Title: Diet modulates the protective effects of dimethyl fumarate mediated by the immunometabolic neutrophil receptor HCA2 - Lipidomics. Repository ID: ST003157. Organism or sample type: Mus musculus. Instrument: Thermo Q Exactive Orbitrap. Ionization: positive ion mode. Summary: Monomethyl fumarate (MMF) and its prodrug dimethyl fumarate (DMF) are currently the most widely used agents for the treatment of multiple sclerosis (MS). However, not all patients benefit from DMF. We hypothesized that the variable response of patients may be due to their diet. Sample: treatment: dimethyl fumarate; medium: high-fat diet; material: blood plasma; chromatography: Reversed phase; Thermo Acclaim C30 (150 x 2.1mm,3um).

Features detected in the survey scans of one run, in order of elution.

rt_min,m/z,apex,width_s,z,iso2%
17.61,858.693,2.7e5,17,1,14
17.61,939.795,2.6e5,16,1,25
17.61,1006.724,2.4e5,11,1,-
17.64,919.737,3.1e6,17,1,-
17.64,893.722,1.3e6,17,1,-
17.64,879.745,1.1e6,15,1,-
17.64,914.783,8.1e5,18,1,-
17.64,647.560,7.0e5,10,1,11
17.64,962.759,4.8e5,11,1,-
17.64,853.731,4.5e5,15,1,-
17.64,984.742,3.2e5,11,1,-
17.64,888.767,3.1e5,19,1,-
17.67,995.334,9.7e5,10,1,54
17.67,994.333,9.6e5,10,-,-
17.67,634.651,5.8e5,12,1,11
17.67,656.633,3.4e5,9,1,-
17.67,988.776,3.2e5,17,1,-
17.67,935.710,2.8e5,15,1,-
17.70,856.717,8.9e5,26,1,-
17.70,673.576,4.1e5,10,-,-
17.70,689.571,3.5e5,13,1,21
17.70,1010.757,1.9e5,17,1,-
17.72,906.721,6.9e5,11,1,28
17.72,715.586,3.8e5,10,1,-
17.72,710.631,2.5e5,12,1,-
17.72,836.653,2.4e5,9,-,-
17.74,628.375,8.3e5,11,1,9
17.74,911.675,6.9e5,11,1,22
17.74,965.807,6.3e5,14,1,18
17.78,605.549,8.8e5,9,1,-
17.78,608.635,6.8e5,10,1,8
17.78,1128.318,4.3e5,10,1,108
17.78,813.686,4.2e5,63,-,-
17.78,817.632,3.7e5,14,1,16
17.78,960.786,3.6e5,9,1,-
17.78,698.644,2.4e5,9,1,-
17.81,660.627,1.2e6,9,1,10
17.81,638.645,8.0e5,10,1,-
17.81,631.564,7.8e5,10,1,9
17.81,630.617,3.8e5,10,1,-
17.81,812.677,3.4e5,14,-,-
17.81,788.655,3.4e5,15,1,15
17.81,1028.806,2.8e5,11,1,22
17.85,757.575,4.6e5,10,-,-
17.87,741.601,3.8e6,10,1,14
17.87,736.646,2.8e6,10,1,13
17.87,519.441,6.8e5,10,1,-
17.87,804.684,4.8e5,23,1,16
17.90,701.548,1.9e5,10,1,-
17.94,830.698,1.6e6,25,1,17
17.96,683.594,6.3e5,10,1,9
17.96,1391.239,3.9e5,9,1,49
17.96,893.663,2.9e5,14,1,-
17.96,659.597,2.9e5,9,1,-
17.96,852.681,2.5e5,28,-,-
17.96,884.709,2.4e5,15,1,-
17.96,1333.232,2.0e5,6,1,-
17.98,1322.263,7.0e6,6,1,47
17.98,614.623,2.4e6,8,1,12
17.98,688.599,1.0e6,12,1,14
17.98,918.724,7.6e5,19,-,-
17.98,709.693,4.0e5,8,1,-
17.98,913.769,4.0e5,19,-,-
17.98,708.697,4.0e5,8,-,-
17.98,740.613,3.6e5,8,-,-
17.98,888.708,3.5e5,12,1,-
17.98,602.623,3.5e5,8,1,-
17.98,694.633,3.1e5,8,1,-
17.98,264.268,2.8e5,8,-,-
17.98,1349.225,2.6e5,6,1,-
17.98,1300.281,2.6e5,5,-,-
17.98,944.576,2.3e5,8,1,-
18.02,880.715,1.4e6,19,1,37
18.02,762.660,1.1e6,10,1,16
18.02,917.796,3.5e5,20,-,-
18.02,735.569,3.3e5,19,1,66
18.02,1417.253,2.7e5,10,1,51
18.04,921.751,1.5e6,47,1,-
18.04,767.615,1.1e6,10,1,12
18.04,895.736,1.1e6,22,1,-
18.04,838.693,7.7e5,16,1,16
18.04,843.647,6.9e5,22,1,-
18.04,913.689,3.5e5,15,1,23
18.04,601.518,3.5e5,16,-,-
18.04,908.736,3.1e5,17,1,33
18.04,869.719,2.7e5,19,1,-
18.07,1443.269,7.1e5,8,1,41
18.07,817.606,4.1e5,10,1,-
18.07,891.704,4.1e5,22,1,-
18.07,862.710,3.3e5,7,1,-
18.07,887.673,3.2e5,11,1,-
18.07,1307.214,2.4e5,12,1,40
18.10,788.676,6.4e6,8,1,15
18.10,793.631,6.2e6,10,1,16
18.10,846.695,1.5e6,19,1,16
18.10,657.579,1.4e6,8,1,-
18.10,699.592,8.4e5,19,1,13
18.10,843.732,7.5e5,19,1,15
18.10,809.607,6.8e5,10,-,-
18.10,599.503,6.7e5,10,1,-
18.10,491.409,4.5e5,8,1,-
18.10,771.650,3.1e5,8,1,-
18.10,652.624,2.4e5,8,1,-
18.10,978.790,2.3e5,10,1,24
18.10,617.587,2.2e5,8,1,-
18.13,721.578,7.2e5,12,1,10
18.13,1128.857,3.4e5,15,1,-
18.16,711.569,1.9e6,19,1,14
18.21,872.710,1.6e6,22,1,17
18.23,1068.351,6.7e5,9,1,95
18.26,1014.788,4.6e5,14,1,-
18.26,1036.768,2.3e5,19,1,-
18.26,858.722,1.9e5,26,-,-
18.30,869.662,3.2e6,17,1,19
18.30,919.736,1.7e6,21,1,-
18.30,914.781,1.3e6,20,1,-
18.30,1203.336,5.9e5,10,1,64
18.30,885.636,5.4e5,14,1,22
18.30,888.765,5.4e5,20,1,-
18.30,1202.336,4.8e5,10,-,-
18.30,966.757,2.5e5,16,1,-
18.33,919.679,7.1e5,11,1,-
18.33,914.724,7.0e5,11,1,-
18.33,955.679,4.1e5,11,1,36
18.36,939.704,4.1e6,11,1,19
18.36,934.749,3.9e6,13,1,23
18.36,674.641,2.6e6,9,1,11
18.36,652.660,2.1e6,9,1,12
18.36,623.503,6.3e5,11,1,-
18.36,634.649,3.6e5,11,1,-
18.36,622.649,3.4e5,11,1,-
18.36,825.751,1.9e5,7,-,-
18.39,864.707,3.5e6,17,1,19
18.39,846.730,1.1e6,11,1,18
18.39,819.647,9.7e5,34,1,-
18.39,881.759,5.1e5,20,1,-
18.39,806.738,4.4e5,11,1,-
18.39,603.440,3.9e5,8,1,-
18.39,1104.857,3.5e5,14,1,37
18.39,890.777,3.2e5,19,-,-
18.39,1469.262,3.1e5,8,1,-
18.39,763.602,2.6e5,10,1,-
18.39,1664.281,2.4e5,8,1,84
18.39,824.747,2.2e5,8,-,-
18.41,833.583,3.4e6,8,1,21
18.41,1612.230,2.0e6,8,1,80
18.41,854.675,1.7e6,11,1,18
18.41,840.683,1.4e6,8,1,22
18.41,814.692,1.3e6,22,-,-
18.41,853.681,1.0e6,11,-,-
18.41,713.549,6.9e5,8,1,21
18.41,777.617,6.1e5,8,1,17
18.41,671.503,4.5e5,7,1,-
18.41,645.487,4.1e5,8,1,-
18.41,888.708,3.7e5,14,-,-
18.41,855.740,3.0e5,16,1,-
18.41,659.503,2.8e5,8,1,-
18.41,739.565,2.5e5,8,1,-
18.41,718.667,2.4e5,12,1,-
18.41,535.377,2.3e5,8,-,-
18.41,727.566,2.3e5,5,-,-
18.41,599.554,2.1e5,8,-,-
18.41,577.424,1.9e5,8,-,-
18.41,696.686,1.9e5,12,1,-
18.45,893.663,3.5e5,12,1,-
18.47,941.804,6.6e5,13,1,22
18.47,1016.805,3.5e5,28,-,-
18.47,885.738,2.3e5,14,1,-
18.47,898.722,2.2e5,17,1,-
18.50,967.820,1.1e6,17,1,22
18.50,990.789,9.0e5,11,1,30
18.50,1034.752,4.4e5,11,1,-
18.50,889.688,3.3e5,14,-,-
18.50,1007.816,2.4e5,11,1,-
18.53,686.642,1.5e6,11,1,11
18.53,646.650,7.8e5,11,1,12
18.53,1012.769,5.1e5,12,1,-
18.53,664.660,3.9e5,11,1,-
18.53,908.735,3.6e5,10,1,-
18.53,913.691,2.9e5,11,-,-
18.56,687.569,9.7e5,14,1,15
18.56,709.553,3.1e5,13,1,-
18.56,943.736,2.0e5,23,1,-
18.58,822.731,5.2e5,9,1,-
18.58,782.738,2.0e5,9,1,-
18.58,807.648,1.9e5,9,1,-
18.62,895.679,1.1e7,11,1,-
18.62,911.653,1.6e6,11,1,26
18.62,931.678,2.6e5,9,1,-
18.62,932.745,2.4e5,11,1,-
18.64,915.704,2.2e6,12,-,-
18.64,910.750,1.9e6,12,1,27
18.64,966.758,1.3e6,11,1,25
18.64,971.710,1.2e6,11,1,27
18.64,893.725,1.1e6,15,1,-
18.64,937.668,4.4e5,24,1,-
18.64,945.694,2.4e5,31,1,-
18.64,940.741,2.4e5,15,1,-
18.64,987.684,2.1e5,13,1,-
18.68,960.765,6.7e5,13,1,-
